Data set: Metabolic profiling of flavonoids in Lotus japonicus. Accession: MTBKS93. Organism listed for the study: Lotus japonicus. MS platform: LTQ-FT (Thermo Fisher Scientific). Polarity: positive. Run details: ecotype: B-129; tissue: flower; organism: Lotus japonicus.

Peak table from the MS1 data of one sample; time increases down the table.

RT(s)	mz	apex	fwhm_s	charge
2430	346.3180	7.2e3	18	-
2430	375.2254	7.0e3	42	-
2432	814.9883	3.6e4	25	1
2432	449.1179	3.5e4	27	1
2432	1140.2315	2.4e4	14	2
2432	759.1138	1.8e4	16	-
2432	916.1540	1.7e4	11	2
2432	812.9906	1.6e4	20	-
2432	224.5574	1.5e4	23	-
2432	405.2114	1.4e4	14	2
2432	981.1608	1.3e4	16	-
2432	306.3950	1.3e4	20	-
2432	1167.3460	1.2e4	9	-
2432	449.1414	5.6e3	11	-
2434	468.0816	3.0e4	20	-
2434	1370.2714	1.4e4	16	-
2434	280.9195	1.2e4	76	-
2434	458.3428	1.2e4	14	-
2434	476.0676	1.0e4	20	-
2434	346.0682	8.8e3	14	-
2434	224.5586	6.5e3	16	-
2434	451.1046	6.4e3	20	-
2434	559.3691	6.2e3	20	-
2437	1057.3815	3.1e4	20	-
2437	377.0415	2.7e4	51	-
2437	235.5461	1.4e4	23	-
2437	812.4208	1.1e4	19	-
2437	1125.6110	7.7e3	97	-
2439	224.1855	9.9e3	37	-
2439	1174.5082	8.5e3	19	-
2439	996.4589	6.3e3	35	-
2441	982.4430	1.9e4	53	-
2441	1126.6441	9.6e3	16	-
2443	450.1033	2.8e4	12	-
2443	280.9164	7.9e3	60	-
2446	949.2013	3.7e4	12	1
2446	484.2393	2.7e4	16	-
2446	489.1946	2.3e4	9	-
2446	479.1111	1.3e4	19	-
2446	818.4123	1.1e4	21	-
2446	207.1590	7.8e3	19	-
2448	260.1128	1.3e4	25	-
2448	559.8650	6.3e3	12	-
2450	783.3122	3.5e4	14	1
2450	465.1032	1.0e4	21	-
2453	787.2090	2.5e4	12	-
2453	562.8358	1.5e4	190	-
2455	391.2848	8.6e3	12	-
2458	797.3276	1.8e4	14	-
2458	374.8996	1.7e4	164	3
2458	921.1661	1.3e4	23	-
2458	540.9469	1.2e4	23	-
2458	692.1150	9.9e3	9	-
2458	367.5703	4.9e3	30	-
2460	1140.2330	2.4e4	14	2
2460	294.2639	2.2e4	45	-
2460	1383.2552	1.8e4	14	-
2460	260.1129	1.5e4	33	-
2460	812.9902	1.1e4	12	-
2460	305.1422	9.2e3	45	-
2460	281.1730	7.9e3	30	-
2462	951.1275	3.2e4	19	-
2462	595.1661	2.6e4	16	-
2462	463.1240	1.5e4	21	-
2462	250.2094	1.1e4	40	-
2462	229.1410	8.3e3	93	-
2462	458.0933	7.1e3	11	-
2465	225.0564	2.8e4	23	-
2465	493.1259	1.8e4	14	-
2465	224.5577	7.7e3	19	-
2467	963.2162	2.6e4	14	1
2467	378.0304	2.0e4	9	-
2467	305.5712	1.3e4	7	-
2467	551.3390	8.3e3	86	2
2467	246.5673	7.8e3	14	-
2467	405.7095	6.6e3	81	-
2467	305.1376	5.2e3	27	-
2469	409.2162	1.4e4	12	-
2469	812.4213	1.2e4	21	-
2469	794.3752	9.9e3	49	-
2471	1034.4672	9.4e3	14	2
2471	1123.5461	6.9e3	28	-
2474	647.1587	2.0e4	19	-
2474	551.3431	8.6e3	15	-
2474	376.0302	6.3e3	17	-
2476	303.0501	3.3e4	14	-
2476	625.1763	1.3e4	17	-
2476	1121.5730	9.3e3	50	-
2479	1108.4855	1.6e4	15	-
2479	1122.5777	1.2e4	12	-
2479	519.2075	1.2e4	10	-
2479	1124.7854	5.8e3	91	-
2481	1122.5018	2.0e4	32	1
2481	1403.5366	1.7e4	12	-
2481	536.2341	1.5e4	15	-
2481	494.3329	1.4e4	25	-
2484	541.1893	1.3e4	13	-
2484	236.1838	9.7e3	91	-
2484	224.1858	9.1e3	49	-
2484	559.8539	6.5e3	31	-
